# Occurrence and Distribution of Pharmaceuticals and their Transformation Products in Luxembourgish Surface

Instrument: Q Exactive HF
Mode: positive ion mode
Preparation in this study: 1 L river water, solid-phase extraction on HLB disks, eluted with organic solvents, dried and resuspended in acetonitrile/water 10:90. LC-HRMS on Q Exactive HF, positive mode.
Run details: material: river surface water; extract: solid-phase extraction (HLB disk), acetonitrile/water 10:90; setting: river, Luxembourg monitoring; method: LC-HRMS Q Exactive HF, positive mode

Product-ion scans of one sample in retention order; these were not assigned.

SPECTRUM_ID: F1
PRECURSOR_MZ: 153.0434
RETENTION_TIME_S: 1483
m/z,I(rel)
56.9650,15
70.9805,16
88.9527,47
88.9911,7
104.9482,69
106.9638,100
116.9482,8
118.9639,20
120.9795,44
122.9587,11
124.9743,5
125.0390,10
134.9587,9
136.9744,5
//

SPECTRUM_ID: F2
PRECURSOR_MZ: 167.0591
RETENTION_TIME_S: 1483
m/z,I(rel)
56.9650,100
70.9805,99
74.9754,5
84.9598,47
88.9911,52
102.9705,6
103.0067,9
107.0017,14
116.9860,6
121.0171,19
//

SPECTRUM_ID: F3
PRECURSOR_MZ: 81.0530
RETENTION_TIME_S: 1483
m/z,I(rel)
54.0422,1
63.0067,4
64.0145,1
65.9937,13
79.0543,1
81.0529,100
//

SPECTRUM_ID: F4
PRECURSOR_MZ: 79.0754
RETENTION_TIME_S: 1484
m/z,I(rel)
61.0108,34
62.0187,8
63.9979,100
//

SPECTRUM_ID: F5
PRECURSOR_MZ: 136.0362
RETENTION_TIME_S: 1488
m/z,I(rel)
59.9408,4
71.9520,100
//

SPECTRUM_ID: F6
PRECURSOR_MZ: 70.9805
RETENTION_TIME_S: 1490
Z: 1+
m/z,I(rel)
53.2668,4
56.9650,100
67.4137,5
70.9806,57
//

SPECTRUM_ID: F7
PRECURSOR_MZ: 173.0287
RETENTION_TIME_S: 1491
m/z,I(rel)
116.9662,5
130.9820,10
144.9977,11
156.9976,7
159.0133,100
173.0290,27
//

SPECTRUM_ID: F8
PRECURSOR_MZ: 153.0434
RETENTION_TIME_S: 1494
m/z,I(rel)
56.9651,22
70.9806,31
88.9527,69
88.9911,10
104.9483,70
106.9639,100
116.9483,8
118.9640,19
120.9795,39
122.9588,8
125.0391,28
134.9588,9
//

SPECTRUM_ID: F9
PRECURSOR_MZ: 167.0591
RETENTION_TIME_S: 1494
m/z,I(rel)
56.9651,79
70.9806,100
74.9755,4
84.9599,59
88.9912,41
102.9705,6
103.0068,8
107.0018,10
116.9861,6
121.0172,13
//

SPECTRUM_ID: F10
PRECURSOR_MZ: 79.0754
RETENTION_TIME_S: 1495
m/z,I(rel)
61.0108,34
62.0187,8
63.9979,100
//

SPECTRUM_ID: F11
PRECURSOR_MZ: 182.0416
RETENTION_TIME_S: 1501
m/z,I(rel)
84.9599,100
85.9632,35
102.9705,13
103.9738,5
116.9861,11
117.9895,6
120.9812,4
134.9967,10
136.0000,5
//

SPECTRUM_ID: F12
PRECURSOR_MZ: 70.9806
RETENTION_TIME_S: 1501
m/z,I(rel)
56.9389,5
56.9651,100
65.8840,4
70.9806,68
//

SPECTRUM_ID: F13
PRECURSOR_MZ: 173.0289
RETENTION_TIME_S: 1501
m/z,I(rel)
116.9664,5
130.9821,9
144.9977,10
156.9978,5
159.0134,100
173.0291,27
//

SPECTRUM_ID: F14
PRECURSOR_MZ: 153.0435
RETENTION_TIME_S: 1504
m/z,I(rel)
56.9650,33
70.9805,38
88.9527,50
88.9911,15
104.9482,69
106.9638,100
111.0234,6
116.9482,7
118.9639,20
120.9795,42
122.9588,9
125.0390,52
134.9587,10
139.0547,6
//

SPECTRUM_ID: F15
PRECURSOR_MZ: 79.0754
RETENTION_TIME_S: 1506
m/z,I(rel)
61.0108,34
62.0187,8
63.9979,100
//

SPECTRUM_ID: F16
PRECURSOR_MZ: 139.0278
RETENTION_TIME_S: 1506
m/z,I(rel)
69.0336,8
74.9311,19
88.9527,5
95.0605,6
111.0234,33
121.0398,22
125.0391,100
//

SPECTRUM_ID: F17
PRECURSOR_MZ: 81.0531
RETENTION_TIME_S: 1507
m/z,I(rel)
54.0422,1
63.0067,7
64.0145,2
65.9937,20
81.0529,100
//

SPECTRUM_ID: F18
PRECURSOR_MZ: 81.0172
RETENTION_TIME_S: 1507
m/z,I(rel)
63.0066,21
64.0144,5
65.9937,60
81.0172,100
//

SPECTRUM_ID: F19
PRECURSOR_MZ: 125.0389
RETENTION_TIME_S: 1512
m/z,I(rel)
61.9280,6
62.9358,12
78.9972,5
79.9386,5
92.9007,9
92.9498,5
93.0129,7
95.9334,9
96.9413,6
97.0078,18
98.9570,7
108.9413,63
110.9569,46
111.0235,100
122.9568,13
125.0392,90
//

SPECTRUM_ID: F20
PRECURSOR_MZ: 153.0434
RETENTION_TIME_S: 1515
m/z,I(rel)
56.9651,35
70.9806,32
84.9599,8
88.9528,32
88.9911,15
104.9483,65
104.9634,17
106.9638,100
107.0017,4
111.0234,7
116.9483,7
118.9639,20
118.9792,5
120.9795,45
122.9588,11
122.9740,6
124.9737,4
125.0390,47
134.9588,10
136.9745,5
139.0547,5
//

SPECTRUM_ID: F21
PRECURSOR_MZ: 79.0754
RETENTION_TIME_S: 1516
m/z,I(rel)
61.0109,36
62.0187,9
62.9901,4
63.9979,100
//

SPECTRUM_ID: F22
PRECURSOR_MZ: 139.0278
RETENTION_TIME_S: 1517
m/z,I(rel)
69.0336,19
74.9311,34
93.0702,6
97.0651,6
111.0235,46
121.0399,22
125.0391,100
//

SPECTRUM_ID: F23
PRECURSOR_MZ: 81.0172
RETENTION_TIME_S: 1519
m/z,I(rel)
63.0066,22
64.0145,5
65.9937,60
81.0173,100
//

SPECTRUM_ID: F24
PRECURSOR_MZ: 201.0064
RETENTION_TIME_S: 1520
m/z,I(rel)
144.9976,7
159.0134,35
168.9174,42
171.9047,5
173.0291,6
186.9281,100
187.0191,11
//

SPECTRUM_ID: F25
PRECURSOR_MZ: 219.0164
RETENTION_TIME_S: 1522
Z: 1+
m/z,I(rel)
130.9821,7
144.9977,28
159.0134,100
173.0290,21
219.0167,12
//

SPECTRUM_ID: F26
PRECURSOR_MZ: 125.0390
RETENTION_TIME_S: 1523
m/z,I(rel)
62.9359,6
92.9006,30
93.0128,7
97.0078,16
108.9414,29
110.9570,20
111.0235,100
122.9570,4
125.0392,76
//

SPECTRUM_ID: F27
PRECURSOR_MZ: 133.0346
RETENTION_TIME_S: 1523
m/z,I(rel)
56.9425,49
72.9373,44
74.9530,18
86.9530,9
88.9686,11
90.9479,80
102.9479,11
104.9636,100
105.0035,7
105.0701,6
108.9585,16
118.9428,17
118.9792,17
119.0191,7
122.9741,43
//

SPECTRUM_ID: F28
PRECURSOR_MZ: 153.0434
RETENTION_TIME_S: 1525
m/z,I(rel)
56.9651,25
70.9806,17
84.9598,19
88.9528,23
88.9911,11
90.9478,6
104.9483,61
104.9635,24
106.9638,100
108.9591,4
111.0234,6
116.9483,7
118.9639,19
118.9791,7
120.9795,42
122.9588,14
122.9741,11
124.9736,6
125.0391,27
134.9588,11
136.9745,6
136.9897,7
138.9888,5
//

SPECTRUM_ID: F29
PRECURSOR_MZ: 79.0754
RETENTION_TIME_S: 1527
m/z,I(rel)
61.0108,35
62.0187,8
63.9979,100
//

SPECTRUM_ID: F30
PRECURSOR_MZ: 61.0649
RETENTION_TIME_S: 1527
m/z,I(rel)
61.0109,21
61.0399,23
61.0650,100
61.0843,17
//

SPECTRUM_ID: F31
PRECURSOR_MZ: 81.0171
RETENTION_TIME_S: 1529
m/z,I(rel)
63.0066,22
64.0144,5
65.9937,62
81.0173,100
//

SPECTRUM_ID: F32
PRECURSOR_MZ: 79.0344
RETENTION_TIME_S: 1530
m/z,I(rel)
61.0108,34
62.0187,8
63.9979,100
//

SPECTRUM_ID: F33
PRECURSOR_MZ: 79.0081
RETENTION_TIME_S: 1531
m/z,I(rel)
61.0108,34
62.0187,8
63.9979,100
//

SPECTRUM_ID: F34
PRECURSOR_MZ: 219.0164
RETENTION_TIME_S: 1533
m/z,I(rel)
130.9821,7
144.9977,27
159.0134,100
173.0290,17
219.0166,12
//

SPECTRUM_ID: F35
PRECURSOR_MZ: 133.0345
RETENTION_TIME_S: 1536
m/z,I(rel)
56.9425,55
72.9372,49
74.9529,20
86.9529,7
88.9685,14
90.9478,92
102.9478,12
104.9635,100
105.0034,5
105.0701,17
108.9584,18
118.9427,19
118.9792,15
119.0190,5
122.9741,40
//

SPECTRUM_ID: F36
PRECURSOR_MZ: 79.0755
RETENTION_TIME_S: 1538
m/z,I(rel)
61.0108,34
62.0187,8
63.9979,100
//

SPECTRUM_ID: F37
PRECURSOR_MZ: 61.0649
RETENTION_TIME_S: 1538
m/z,I(rel)
61.0109,55
61.0399,46
61.0650,100
61.0843,28
//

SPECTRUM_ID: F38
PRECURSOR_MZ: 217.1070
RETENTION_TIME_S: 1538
m/z,I(rel)
83.0492,3
83.0857,2
85.0648,2
101.0599,2
111.0442,11
127.0754,2
129.0548,3
143.0024,5
155.0704,43
157.0180,18
171.0335,3
173.0811,10
188.9247,2
199.0969,2
217.1053,100
//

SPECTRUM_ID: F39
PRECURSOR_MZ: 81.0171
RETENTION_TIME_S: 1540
m/z,I(rel)
63.0066,22
64.0144,5
65.9937,60
81.0172,100
//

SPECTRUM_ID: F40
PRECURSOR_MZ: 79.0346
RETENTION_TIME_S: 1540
m/z,I(rel)
61.0108,34
62.0187,8
63.9979,100
//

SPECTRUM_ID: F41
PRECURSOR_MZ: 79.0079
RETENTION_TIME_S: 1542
m/z,I(rel)
61.0108,35
62.0186,9
63.9979,100
//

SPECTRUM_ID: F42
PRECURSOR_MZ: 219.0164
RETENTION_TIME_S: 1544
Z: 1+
m/z,I(rel)
130.9821,7
144.9977,27
159.0134,100
173.0291,14
219.0167,12
//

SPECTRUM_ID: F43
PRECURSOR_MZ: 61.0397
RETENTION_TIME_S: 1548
m/z,I(rel)
61.0109,85
61.0399,60
61.0650,100
61.0844,40
//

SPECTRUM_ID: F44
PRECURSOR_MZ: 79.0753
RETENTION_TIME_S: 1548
m/z,I(rel)
61.0108,34
62.0186,8
63.9979,100
//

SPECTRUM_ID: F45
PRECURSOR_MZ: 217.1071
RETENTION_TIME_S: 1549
m/z,I(rel)
83.0492,4
83.0856,4
85.0649,4
111.0442,17
127.0756,3
129.0548,5
143.0025,4
155.0704,71
157.0180,15
173.0811,17
199.0968,3
217.1056,100
//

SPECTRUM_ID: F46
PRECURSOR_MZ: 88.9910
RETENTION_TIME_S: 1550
m/z,I(rel)
56.9651,6
72.0445,100
//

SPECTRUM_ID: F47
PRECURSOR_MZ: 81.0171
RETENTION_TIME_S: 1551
m/z,I(rel)
63.0066,21
64.0144,5
65.9937,60
79.0543,2
81.0172,100
//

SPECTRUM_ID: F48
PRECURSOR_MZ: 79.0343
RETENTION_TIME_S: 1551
m/z,I(rel)
61.0108,35
62.0186,8
63.9979,100
//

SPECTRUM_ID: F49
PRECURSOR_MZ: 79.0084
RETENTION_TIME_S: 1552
m/z,I(rel)
61.0108,35
62.0187,9
63.9979,100
//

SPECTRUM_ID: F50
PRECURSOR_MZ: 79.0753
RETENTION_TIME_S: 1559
m/z,I(rel)
61.0108,34
62.0187,8
63.9979,100
//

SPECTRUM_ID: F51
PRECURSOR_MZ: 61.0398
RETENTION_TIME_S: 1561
m/z,I(rel)
61.0109,100
61.0399,83
61.0650,77
61.0843,50
//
